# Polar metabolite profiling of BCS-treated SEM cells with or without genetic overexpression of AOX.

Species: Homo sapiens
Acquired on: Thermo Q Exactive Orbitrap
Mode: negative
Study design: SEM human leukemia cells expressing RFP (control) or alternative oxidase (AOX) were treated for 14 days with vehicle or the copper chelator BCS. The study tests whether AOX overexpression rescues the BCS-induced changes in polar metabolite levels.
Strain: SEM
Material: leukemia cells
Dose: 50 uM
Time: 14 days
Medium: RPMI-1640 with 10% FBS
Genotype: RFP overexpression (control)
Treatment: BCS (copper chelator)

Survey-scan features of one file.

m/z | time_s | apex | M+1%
215.056 | 708 | 6.9e4 | -
202.941 | 708 | 6.5e4 | -
633.129 | 708 | 6.4e4 | -
201.040 | 708 | 6.1e4 | -
167.037 | 708 | 6.1e4 | -
618.157 | 708 | 5.7e4 | -
611.147 | 709 | 3.6e5 | 27
289.949 | 709 | 1.3e5 | -
276.072 | 709 | 6.3e4 | -
270.939 | 710 | 3.1e5 | -
246.062 | 710 | 1.4e5 | -
228.051 | 710 | 7.2e4 | -
452.082 | 711 | 1.2e5 | -
617.155 | 711 | 2.2e5 | -
281.015 | 711 | 1.6e5 | -
93.019 | 713 | 9.5e4 | -
200.174 | 713 | 8.6e4 | -
208.938 | 713 | 6.2e4 | -
87.009 | 714 | 3.5e5 | -
204.999 | 714 | 1.3e5 | -
197.910 | 714 | 1.1e5 | -
175.035 | 714 | 1.1e5 | -
143.035 | 714 | 7.8e4 | -
266.023 | 714 | 5.9e4 | -
261.073 | 716 | 1.1e5 | -
197.977 | 716 | 3.2e5 | -
408.046 | 716 | 8.1e4 | -
375.038 | 716 | 7.6e4 | -
247.057 | 716 | 6.8e4 | -
294.974 | 716 | 5.7e4 | -
143.108 | 717 | 9.0e5 | -
409.043 | 717 | 3.2e5 | 17
216.909 | 717 | 2.9e5 | -
138.971 | 717 | 2.3e5 | -
223.134 | 717 | 7.2e4 | -
154.003 | 717 | 7.0e4 | -
390.036 | 717 | 6.7e4 | -
240.059 | 717 | 5.6e4 | -
391.032 | 719 | 2.3e5 | -
89.024 | 719 | 9.4e5 | -
